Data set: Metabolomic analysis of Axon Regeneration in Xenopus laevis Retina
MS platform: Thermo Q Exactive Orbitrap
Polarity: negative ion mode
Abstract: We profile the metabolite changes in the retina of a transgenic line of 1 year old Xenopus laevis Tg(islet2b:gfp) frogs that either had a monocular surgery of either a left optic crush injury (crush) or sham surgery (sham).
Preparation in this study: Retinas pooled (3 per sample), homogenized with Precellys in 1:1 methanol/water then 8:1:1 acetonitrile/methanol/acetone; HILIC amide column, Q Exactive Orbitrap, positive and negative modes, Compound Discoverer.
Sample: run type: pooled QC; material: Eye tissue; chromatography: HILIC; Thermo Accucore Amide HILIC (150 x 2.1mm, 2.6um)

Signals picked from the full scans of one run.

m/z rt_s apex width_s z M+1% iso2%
135.9699 707 4.3e3 9 - - -
129.9747 707 4.2e3 7 - - -
258.9159 707 4.1e3 7 - - -
194.9146 707 3.8e3 8 - - -
170.9434 707 3.0e3 15 - - -
179.8410 707 2.9e3 59 - - -
119.9458 707 2.6e3 7 - - -
316.9478 707 2.4e3 8 - - -
182.8959 707 2.2e3 14 - - -
159.8684 707 2.2e3 45 - - -
196.9117 707 1.8e3 11 - - -
272.9315 707 1.8e3 15 - - -
141.0159 707 1.8e3 14 - - -
238.9314 707 1.8e3 12 - - -
206.9440 707 1.1e3 14 - - -
140.9117 707 1.1e3 25 - - -
135.0747 707 1.1e3 21 - - -
87.7121 707 1.1e3 5 - - -
262.9027 707 1.1e3 14 - - -
192.9281 707 1.1e3 14 - - -
121.9429 707 1.0e3 18 - - -
197.8002 707 9.1e2 33 - - -
176.8165 707 8.3e2 38 - - -
398.9507 707 8.0e2 18 - - -
298.9428 707 7.8e2 19 - - -
174.0875 707 7.1e2 12 - - -
150.9406 707 6.5e2 22 - - -
105.0181 708 9.9e4 5 - - -
80.9735 708 4.9e4 5 - - -
84.9498 708 3.4e4 24 - - -
82.9706 708 2.0e4 7 - - -
119.0338 708 1.8e4 5 - - -
92.0057 708 1.6e4 7 - - -
102.9556 708 1.4e4 7 - - -
94.9892 708 1.2e4 7 - - -
187.8603 708 1.1e4 5 - - -
158.9901 708 8.6e3 16 - - -
196.8107 708 8.5e3 14 - - -
128.9585 708 6.9e3 9 - - -
93.0066 708 6.3e3 7 - - -
92.9267 708 6.2e3 7 - - -
94.9238 708 4.9e3 12 - - -
89.0231 708 4.0e3 7 - - -
172.0915 708 2.3e3 5 - - -
87.7146 708 1.3e3 36 - - -
87.7131 708 9.7e2 32 - - -
337.9952 708 7.0e2 17 - - -
121.0283 708 6.4e2 21 - - -
518.0742 710 1.9e3 65 - - -
789.4098 710 1.3e3 10 - - -
201.9093 710 9.3e2 39 - - -
197.8124 712 2.4e3 17 - - -
486.0681 712 2.0e3 65 - - -
536.0647 712 1.5e3 27 - - -
172.0817 712 1.4e3 25 - - -
156.9113 712 1.1e3 18 - - -
132.0192 712 1.0e3 30 - - -
187.8935 712 9.8e2 32 - - -
789.4241 712 6.6e2 30 - - -
218.0930 714 6.2e4 22 - - -
193.8149 714 2.5e4 15 - - -
144.9908 714 4.1e3 22 - - -
197.8024 714 3.4e3 22 - - -
68.9944 714 2.8e3 22 - - -
131.0351 714 1.2e3 22 - - -
197.7791 714 9.2e2 13 - - -
211.0582 714 7.5e2 34 - - -
158.9901 715 1.1e4 9 - - -
121.0032 715 2.6e3 76 - - -
187.8603 717 9.1e3 6 - - -
158.8458 717 8.3e3 6 - - -
189.8574 717 5.8e3 6 - - -
166.8323 717 4.2e3 9 - - -
172.0919 717 2.3e3 15 - - -
87.7141 717 8.6e2 20 - - -
433.2355 717 7.9e2 16 - - -
243.7953 717 6.3e2 28 - - -
162.9814 718 1.4e4 25 - - -
172.0832 718 4.0e3 22 - - -
171.8307 718 1.6e3 15 - - -
98.9478 718 1.3e3 60 - - -
219.0902 718 7.4e2 17 - - -
186.1029 720 1.3e4 20 - - -
241.7576 720 2.2e3 50 - - -
243.7550 720 2.0e3 40 - - -
87.7163 720 7.4e2 67 - - -
177.8439 722 2.7e3 66 - - -
156.0557 722 2.2e3 23 - - -
470.2479 722 6.7e2 20 - - -
135.9699 723 4.6e3 21 - - -
199.7993 723 1.7e3 33 - - -
213.9820 723 1.6e3 34 - - -
335.9982 723 1.2e3 62 - - -
87.7159 723 1.2e3 38 - - -
162.8380 725 2.7e4 10 - - -
82.9706 725 6.2e3 16 - - -
87.7166 725 8.4e2 30 - - -
419.2202 725 6.3e2 36 - - -
144.9907 727 6.2e3 15 - - -
157.8711 727 5.5e3 17 - - -
158.8456 727 2.0e3 10 - - -
171.8304 727 1.3e3 53 - - -
91.8756 727 8.6e2 25 - - -
68.9944 729 3.8e3 10 - - -
112.9821 729 1.3e3 14 - - -
82.9528 730 9.0e4 18 - - -
270.0652 730 3.4e3 57 - - -
239.7601 730 1.8e3 39 - - -
789.4544 730 1.2e3 25 - - -
245.7522 730 8.2e2 21 - - -
429.1446 730 6.4e2 6 - - -
158.9901 732 1.4e4 13 - - -
118.0035 732 4.0e3 65 - - -
197.8123 732 2.8e3 39 - - -
156.0556 732 2.8e3 8 - - -
485.2674 732 1.3e3 64 - - -
314.1123 732 1.2e3 59 - - -
230.9858 732 8.8e2 51 - - -
206.9880 732 8.5e2 16 - - -
466.2727 732 8.4e2 42 - - -
299.0996 732 8.4e2 64 - - -
139.8959 732 8.0e2 70 - - -
136.8620 733 3.4e4 7 - - -
155.8732 733 2.0e4 9 - - -
119.0338 733 1.5e4 6 - - -
136.8608 733 1.1e4 9 - - -
157.8715 733 6.7e3 8 - - -
129.9747 733 6.6e3 7 - - -
123.9009 733 5.6e3 9 - - -
162.9019 733 4.5e3 84 - - -
221.8001 733 4.0e3 6 - - -
418.0808 733 3.7e3 67 - - -
248.9731 733 3.6e3 57 - - -
164.8990 733 3.3e3 34 - - -
284.0808 733 3.2e3 78 - - -
146.9649 733 3.1e3 7 - - -
135.0189 733 3.1e3 54 - - -
119.9458 733 2.4e3 6 - - -
125.8982 733 2.2e3 16 - - -
263.1149 733 2.1e3 41 - - -
102.9555 733 2.0e3 9 - - -
225.7953 733 1.8e3 16 - - -
257.0464 733 1.4e3 55 - - -
140.9117 733 1.3e3 9 - - -
245.9886 733 1.1e3 58 - - -
172.0267 733 8.5e2 26 - - -
87.7182 733 8.0e2 14 - - -
87.7188 733 7.8e2 30 - - -
114.0162 733 7.2e2 19 - - -
164.8352 735 9.1e4 6 - - -
134.8639 735 7.3e4 8 - - -
235.0833 735 6.7e4 48 - - -
258.0464 735 3.9e4 65 1 13 -
187.8603 735 2.9e4 6 - - -
193.8149 735 2.8e4 20 - - -
189.8574 735 2.2e4 6 - - -
127.0001 735 1.7e4 6 - - -
180.9723 735 1.7e4 6 - - -
170.8700 735 1.7e4 10 - - -
190.9278 735 1.7e4 6 - - -
204.9435 735 1.6e4 10 - - -
262.9760 735 9.1e3 57 - - -
248.9603 735 9.0e3 6 - - -
180.8989 735 8.9e3 10 - - -
166.8323 735 7.9e3 6 - - -
174.9552 735 7.4e3 6 - - -
258.9159 735 5.1e3 8 - - -
316.9478 735 3.7e3 11 - - -
223.7982 735 3.3e3 8 - - -
330.9637 735 3.0e3 8 - - -
300.0311 735 2.2e3 44 - - -
224.8030 735 1.4e3 18 - - -
90.0085 735 1.2e3 60 - - -
84.9893 735 1.2e3 45 - - -
115.0025 735 1.2e3 54 - - -
118.0147 735 8.7e2 24 - - -
262.1196 735 7.9e2 29 - - -
325.9540 735 7.7e2 13 - - -
144.8927 735 6.8e2 48 - - -
84.9499 737 3.4e4 28 - - -
198.8077 737 1.2e4 24 - - -
196.8107 737 9.0e3 11 - - -
336.0778 737 4.8e3 65 - - -
195.8051 737 2.3e3 24 - - -
387.0780 737 1.4e3 63 - - -
513.2983 737 8.3e2 33 - - -
162.9814 739 2.1e4 21 - - -
172.0832 739 6.8e3 41 - - -
203.7985 739 5.4e3 78 - - -
197.8023 739 3.3e3 24 - - -
325.1073 739 1.1e3 31 - - -
187.8936 741 1.0e3 20 - - -
144.8935 741 1.0e3 70 - - -
218.9857 741 7.5e2 40 - - -
82.9528 743 1.0e5 22 - - -
80.9735 743 4.8e4 18 - - -
178.9765 743 8.3e3 68 - - -
206.0123 743 6.2e3 75 - - -
311.1687 743 5.6e3 64 - - -
362.9697 743 4.2e3 78 - - -
300.0968 743 1.6e3 28 - - -
195.8041 743 1.4e3 46 - - -
240.0045 743 1.1e3 88 - - -
181.8380 743 9.8e2 69 - - -
84.9570 743 9.8e2 57 - - -
159.9934 743 9.3e2 47 - - -
228.9737 743 8.4e2 46 - - -
183.0040 743 7.3e2 61 - - -
212.9787 744 3.9e4 71 1 5 -
193.8149 744 3.2e4 7 - - -
244.9852 744 2.1e4 75 - - -
421.2267 744 1.3e4 71 1 27 6
257.0527 744 1.2e4 65 - - -
391.1889 744 7.4e3 41 - - -
265.1479 744 5.9e3 52 1 17 -
294.9822 744 5.5e3 78 - - -
312.9729 744 5.3e3 75 - - -
594.3220 744 5.0e3 32 1 36 -
153.9911 744 4.9e3 76 - - -
498.2797 744 3.7e3 50 1 38 -
224.0770 744 2.9e3 47 - - -
277.1306 744 2.4e3 50 - - -
130.9914 744 1.3e3 67 - - -
384.1605 744 1.2e3 31 - - -
208.0696 744 1.1e3 12 - - -
91.8757 744 1.1e3 34 - - -
211.0582 744 1.1e3 17 - - -
163.9848 744 9.8e2 43 - - -
433.2357 744 9.5e2 30 - - -
337.0811 744 9.0e2 41 - - -
334.8967 744 8.3e2 52 - - -
280.9829 744 7.9e2 28 - - -
165.0002 744 7.8e2 59 - - -
227.1298 744 7.5e2 22 - - -
176.8359 744 6.4e2 11 - - -
87.7175 744 6.4e2 30 - - -
386.0746 746 8.6e3 65 - - -
107.9926 746 7.6e3 18 - - -
105.9592 746 6.9e3 30 - - -
325.1842 746 6.5e3 47 1 22 -
298.0963 746 5.5e3 85 - - -
345.1832 746 4.9e3 48 1 27 -
128.9318 746 4.1e3 30 - - -
215.1378 746 4.0e3 35 - - -
246.1246 746 3.7e3 30 - - -
231.0707 746 3.7e3 42 - - -
339.1998 746 3.4e3 46 - - -
484.2639 746 3.0e3 50 - - -
258.9846 746 3.0e3 52 - - -
352.0726 746 2.6e3 71 - - -
249.0992 746 2.1e3 53 - - -
117.0195 746 1.6e3 48 - - -
423.2070 746 1.6e3 48 - - -
219.0902 746 1.5e3 30 - - -
88.9867 746 1.3e3 19 - - -
91.0046 746 1.3e3 15 - - -
264.1354 746 1.3e3 35 - - -
439.2465 746 1.2e3 31 - - -
87.7193 746 1.1e3 9 - - -
173.0825 746 1.0e3 66 - - -
437.6872 746 8.8e2 69 - - -
172.0742 746 7.5e2 43 - - -
197.7332 746 6.3e2 18 - - -
219.0964 748 1.5e4 47 1 8 -
260.1404 748 5.0e3 35 - - -
166.9147 748 4.4e3 27 - - -
197.8023 748 4.1e3 17 - - -
256.9193 748 3.0e3 47 - - -
172.0921 748 2.7e3 51 - - -
129.0182 748 1.4e3 23 - - -
211.9729 748 1.3e3 35 - - -
272.0622 748 1.1e3 82 - - -
158.0714 748 9.2e2 27 - - -
172.0953 748 9.1e2 28 - - -
172.0985 748 9.0e2 23 - - -
252.0140 748 8.9e2 25 - - -
220.0986 748 7.4e2 19 - - -
197.8813 748 6.8e2 69 - - -
162.8381 750 2.7e4 9 - - -
172.0910 750 8.3e3 39 1 20 15
68.9944 750 6.9e3 27 - - -
157.8715 750 5.2e3 9 - - -
172.0903 750 4.3e3 37 - - -
156.0557 750 3.9e3 11 - - -
441.6811 750 2.7e3 49 - - -
439.6838 750 2.5e3 9 - - -
195.8158 750 2.3e3 25 - - -
328.1279 750 2.0e3 41 - - -
443.6781 750 1.8e3 28 - - -
126.9039 750 1.8e3 47 - - -
172.0933 750 1.7e3 37 - - -
138.0186 750 1.5e3 28 - - -
172.1470 750 1.4e3 37 - - -
172.1090 750 1.2e3 68 - - -
321.1026 750 1.1e3 50 - - -
258.0552 750 8.2e2 49 - - -
133.0396 750 7.1e2 19 - - -
186.1029 752 2.4e4 48 1 14 -
228.9937 752 1.2e4 48 - - -
173.0842 752 1.2e4 51 1 11 -
344.9790 752 1.0e4 80 - - -
168.9885 752 7.8e3 70 - - -
117.0181 752 2.2e3 52 - - -
131.9891 752 2.1e3 48 - - -
302.0282 752 1.8e3 16 - - -
392.1924 752 1.7e3 43 - - -
208.9873 752 1.4e3 55 - - -
293.1792 752 1.3e3 39 - - -
130.9289 752 8.7e2 17 - - -
469.7123 752 8.2e2 25 - - -
341.9852 752 7.5e2 18 - - -
243.9678 752 7.4e2 15 - - -
121.0283 752 7.3e2 12 - - -
268.9830 752 7.2e2 37 - - -
235.0834 754 7.0e4 36 1 11 -
286.0809 754 5.7e4 75 1 15 -
214.1344 754 3.0e4 37 - - -
193.8149 754 2.9e4 28 - - -
158.9901 754 2.3e4 27 - - -
200.1187 754 2.2e4 42 1 16 -
162.9815 754 2.2e4 36 - - -
381.1601 754 1.5e4 55 1 24 -
198.8078 754 1.4e4 35 1 12 -
144.9908 754 1.0e4 24 - - -
196.8107 754 1.0e4 27 - - -
250.1115 754 8.1e3 50 1 15 35
182.9879 754 7.9e3 47 - - -
222.0799 754 7.3e3 47 - - -
126.9348 754 6.6e3 53 - - -
135.9699 754 4.4e3 14 - - -
110.9988 754 4.0e3 76 - - -
438.2432 754 3.6e3 53 - - -
168.9117 754 2.3e3 47 - - -
512.2950 754 2.0e3 52 - - -
296.9814 754 1.8e3 50 - - -
789.4747 754 1.8e3 12 - - -
180.9886 754 1.7e3 41 - - -
297.1529 754 1.6e3 47 - - -
368.0839 754 1.4e3 77 - - -
318.0871 754 1.4e3 32 - - -
87.7212 754 1.1e3 25 - - -
261.1437 754 1.0e3 19 - - -
144.0557 754 9.1e2 56 - - -
233.1122 754 7.4e2 31 - - -
293.0892 755 2.1e3 47 - - -
112.9864 755 2.0e3 25 - - -
287.1514 755 1.6e3 36 - - -
172.1107 755 1.4e3 31 - - -
173.8281 755 8.7e2 38 - - -
87.7229 755 7.9e2 18 - - -
197.8351 755 7.5e2 21 - - -
91.0107 755 7.2e2 10 - - -
395.1755 755 6.3e2 48 - - -
160.8410 757 1.1e5 8 - - -
164.8352 757 3.1e4 7 - - -
127.0001 757 1.3e4 7 - - -
180.9723 757 1.2e4 7 - - -
107.9926 757 1.0e4 11 - - -
129.9746 757 7.0e3 7 - - -
158.8456 757 6.6e3 5 - - -
248.9602 757 6.1e3 7 - - -
106.0214 757 3.2e3 8 - - -
80.9730 757 2.6e3 31 - - -
122.0083 757 1.5e3 8 - - -
90.9935 757 1.1e3 9 - - -
337.9953 757 8.6e2 18 - - -
298.9430 757 8.0e2 25 - - -
789.5056 758 8.9e2 16 - - -
345.9824 758 8.4e2 62 - - -
87.7236 758 8.0e2 23 - - -
293.0066 760 7.4e2 45 - - -
167.8358 762 7.0e3 39 - - -
68.9944 762 5.7e3 11 - - -
300.0932 762 1.8e3 74 - - -
789.4904 762 1.4e3 18 - - -
208.0696 762 1.2e3 20 - - -
218.9649 762 1.2e3 28 - - -
150.8881 762 1.2e3 37 - - -
409.1914 762 1.1e3 43 - - -
103.0136 762 8.8e2 12 - - -
87.7214 762 7.7e2 45 - - -
84.9499 764 5.7e4 12 - - -
82.9706 764 3.8e4 19 - - -
119.0338 764 2.9e4 7 - - -
158.9901 764 2.3e4 17 - - -
107.9926 764 1.5e4 7 - - -
94.9892 764 1.4e4 7 - - -
194.9880 764 1.1e4 54 - - -
148.0064 764 8.4e3 58 - - -
144.9908 764 8.0e3 22 - - -
96.9863 764 4.9e3 7 - - -
128.9318 764 4.3e3 29 - - -
89.0231 764 4.3e3 7 - - -
88.0027 764 2.9e3 14 - - -
258.9161 764 2.8e3 9 - - -
92.9267 764 2.7e3 12 - - -
142.8956 764 2.6e3 14 - - -
130.9555 764 2.5e3 7 - - -
209.0037 764 2.2e3 28 - - -
90.9792 764 2.0e3 9 - - -
